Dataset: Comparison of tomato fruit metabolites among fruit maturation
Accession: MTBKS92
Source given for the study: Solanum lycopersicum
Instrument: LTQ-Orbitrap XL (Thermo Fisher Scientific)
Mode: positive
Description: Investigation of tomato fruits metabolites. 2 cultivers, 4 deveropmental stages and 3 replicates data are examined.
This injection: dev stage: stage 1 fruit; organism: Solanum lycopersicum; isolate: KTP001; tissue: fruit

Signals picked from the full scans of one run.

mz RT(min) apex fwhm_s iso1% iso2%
334.186 24.87 4.7e4 105 - -
652.406 24.87 3.7e4 11 - -
364.233 24.90 5.1e4 144 - -
577.821 24.96 3.6e4 13 - -
577.681 24.99 3.5e4 13 - -
577.975 25.02 5.6e4 6 - -
577.906 25.02 4.1e4 9 - -
577.937 25.02 3.4e4 13 - -
327.084 25.09 6.1e4 27 - -
1122.569 25.12 9.2e4 10 52 -
257.081 25.12 8.2e4 13 - -
474.358 25.14 1.4e5 10 - -
555.296 25.14 1.2e5 10 - -
570.301 25.14 8.3e4 12 44 -
235.184 25.17 7.9e4 26 - -
205.143 25.17 4.9e4 21 - -
114.727 25.19 1.6e5 9 - -
327.099 25.19 8.2e4 13 - -
435.746 25.19 7.4e4 12 68 -
114.838 25.19 6.3e4 9 - -
369.725 25.19 6.1e4 9 55 -
738.442 25.19 5.6e4 12 44 -
870.485 25.19 5.0e4 10 - -
199.291 25.19 4.7e4 9 - -
538.293 25.19 4.5e4 10 53 -
527.763 25.19 4.3e4 12 86 -
577.828 25.19 3.9e4 14 106 -
125.986 25.22 8.9e4 462 - -
327.077 25.22 5.0e4 7 - -
578.091 25.22 4.0e4 12 - -
577.983 25.22 3.8e4 9 - -
516.772 25.24 4.4e4 10 56 -
578.203 25.24 3.4e4 12 - -
748.302 25.29 9.3e4 12 - -
327.091 25.29 5.7e4 9 - -
235.175 25.32 3.9e4 40 - -
327.096 25.39 9.3e4 6 - -
113.964 25.39 4.5e4 112 - -
578.039 25.39 4.0e4 26 - -
578.128 25.42 5.7e4 8 - -
578.099 25.42 3.8e4 9 - -
636.385 25.44 2.3e5 8 35 -
588.759 25.44 1.7e5 11 54 -
568.304 25.44 1.6e5 14 71 -
636.458 25.44 9.3e4 11 40 -
382.831 25.44 9.1e4 4 - -
636.355 25.44 8.7e4 9 - -
121.619 25.44 8.3e4 11 - -
558.762 25.44 6.1e4 11 - -
577.982 25.44 5.3e4 14 - -
325.120 25.44 4.8e4 9 - -
577.745 25.44 4.4e4 24 - -
325.104 25.44 4.2e4 8 - -
577.807 25.44 3.9e4 27 - -
273.140 25.44 3.6e4 11 - -
380.042 25.44 3.6e4 29 - -
199.305 25.44 3.6e4 17 - -
480.762 25.46 2.5e5 12 59 -
1093.061 25.46 1.8e5 8 39 -
223.060 25.46 1.7e5 11 - -
377.507 25.46 1.6e5 14 88 -
133.050 25.46 1.4e5 9 - -
327.087 25.46 1.4e5 7 - -
199.296 25.46 1.4e5 14 - -
768.453 25.46 1.2e5 11 39 -
159.103 25.46 1.1e5 11 - -
818.412 25.46 9.1e4 14 - -
190.063 25.46 8.3e4 9 - -
581.765 25.46 7.9e4 5 - -
578.142 25.46 7.6e4 5 - -
637.441 25.46 6.4e4 8 - -
565.761 25.46 5.5e4 11 - -
421.134 25.46 5.3e4 12 - -
578.195 25.46 4.5e4 15 - -
570.816 25.46 4.3e4 15 - -
793.998 25.46 4.3e4 12 - -
190.101 25.46 3.6e4 21 - -
159.354 25.46 3.6e4 11 - -
619.208 25.48 2.8e5 11 34 -
573.742 25.48 2.1e5 12 40 -
637.397 25.48 9.9e4 8 - -
190.054 25.48 9.0e4 14 - -
190.069 25.48 7.7e4 20 - -
190.061 25.48 7.4e4 18 - -
190.043 25.48 7.4e4 17 - -
199.293 25.48 6.9e4 17 - -
568.765 25.48 6.3e4 11 89 -
190.081 25.48 6.2e4 13 - -
577.881 25.48 6.0e4 11 - -
190.032 25.48 5.6e4 23 - -
578.010 25.48 5.5e4 9 - -
190.026 25.48 4.9e4 21 - -
179.107 25.48 4.2e4 17 - -
834.407 25.48 3.8e4 21 - -
578.109 25.48 3.7e4 8 - -
199.289 25.48 3.5e4 17 - -
960.517 25.51 2.0e5 14 47 -
199.298 25.51 1.6e5 14 - -
289.092 25.51 1.4e5 11 - -
327.075 25.51 1.3e5 8 - -
271.081 25.51 1.2e5 12 - -
578.066 25.51 9.3e4 15 - -
577.907 25.51 8.9e4 8 - -
578.019 25.51 8.5e4 8 - -
277.092 25.51 8.5e4 12 - -
577.815 25.51 7.8e4 18 - -
457.142 25.51 7.5e4 12 - -
190.037 25.51 7.2e4 15 - -
577.996 25.51 6.2e4 12 - -
577.962 25.51 5.6e4 18 - -
414.326 25.51 5.6e4 7 - -
139.075 25.51 5.4e4 23 - -
190.020 25.51 4.5e4 17 - -
372.181 25.51 4.3e4 12 79 -
641.270 25.51 4.2e4 21 - -
577.949 25.51 4.2e4 12 - -
199.380 25.51 4.1e4 23 - -
199.217 25.51 3.8e4 9 - -
285.170 25.51 3.6e4 14 - -
198.496 25.51 3.5e4 12 - -
504.280 25.51 3.4e4 21 - -
327.092 25.53 9.9e4 8 - -
577.872 25.53 7.8e4 6 - -
577.844 25.53 5.4e4 21 - -
577.859 25.53 5.3e4 14 - -
383.165 25.53 4.3e4 14 - -
217.071 25.53 4.0e4 14 - -
570.315 25.55 1.5e5 14 - -
547.349 25.55 5.1e4 12 - -
577.773 25.55 4.5e4 12 - -
577.720 25.55 4.4e4 8 - -
451.759 25.55 4.2e4 11 - -
819.415 25.55 4.2e4 24 - -
577.927 25.55 3.7e4 11 - -
241.063 25.55 3.4e4 11 - -
577.675 25.57 4.0e4 9 - -
1119.726 25.57 3.7e4 32 - -
577.702 25.57 3.3e4 13 - -
195.088 25.60 2.9e5 14 - -
576.379 25.60 1.0e5 7 - -
555.313 25.60 8.4e4 17 85 -
211.133 25.60 7.3e4 70 - -
312.998 25.60 4.0e4 28 - -
348.202 25.60 3.5e4 82 - -
420.259 25.60 3.3e4 25 - -
332.207 25.62 5.3e4 186 - -
352.233 25.62 3.5e4 19 - -
1063.532 25.65 2.2e5 11 - -
739.426 25.65 8.6e4 9 33 -
201.008 25.65 3.4e4 87 - -
1098.570 25.67 1.5e5 11 82 -
577.374 25.67 5.4e4 11 - -
235.176 25.67 4.9e4 17 - -
235.184 25.70 7.8e4 14 - -
364.233 25.70 5.5e4 22 - -
302.196 25.73 3.3e4 17 - -
436.342 25.75 3.8e4 9 - -
230.175 25.78 7.0e4 14 - -
212.164 25.82 4.7e4 12 - -
350.217 25.82 4.4e4 27 - -
525.269 25.84 7.7e4 12 - -
274.201 25.84 3.6e4 17 - -
560.307 25.87 4.6e4 14 - -
1062.549 25.89 5.6e4 6 - -
236.178 25.89 5.5e4 9 - -
185.117 25.89 3.4e4 51 - -
559.756 25.91 1.9e5 13 - -
133.049 25.91 1.7e5 8 - -
818.412 25.91 8.5e4 19 44 -
577.988 25.91 8.1e4 20 - -
552.762 25.91 8.1e4 10 78 -
536.758 25.91 7.9e4 14 - -
578.007 25.91 6.5e4 22 133 -
1118.723 25.91 6.4e4 5 - -
578.100 25.91 6.3e4 29 - -
295.082 25.91 3.9e4 8 - -
793.986 25.91 3.9e4 34 - -
115.174 25.93 2.9e5 13 - -
363.496 25.93 1.4e5 9 43 -
526.808 25.93 1.1e5 9 - -
578.179 25.93 1.1e5 8 - -
258.639 25.93 1.1e5 13 - -
421.134 25.93 1.0e5 9 - -
190.034 25.93 6.6e4 22 - -
1101.696 25.93 5.5e4 47 - -
190.019 25.93 5.2e4 20 - -
578.113 25.93 4.9e4 11 - -
901.480 25.93 4.8e4 6 - -
577.972 25.93 4.4e4 17 - -
190.016 25.93 4.3e4 19 - -
115.285 25.93 4.1e4 9 - -
190.012 25.93 4.1e4 20 - -
335.774 25.93 3.6e4 8 - -
190.113 25.93 3.4e4 19 - -
358.171 25.95 2.7e5 10 56 -
289.092 25.95 2.6e5 12 11 -
544.740 25.95 2.6e5 10 48 -
271.081 25.95 2.0e5 12 - -
327.090 25.95 1.9e5 9 - -
144.601 25.95 1.9e5 12 - -
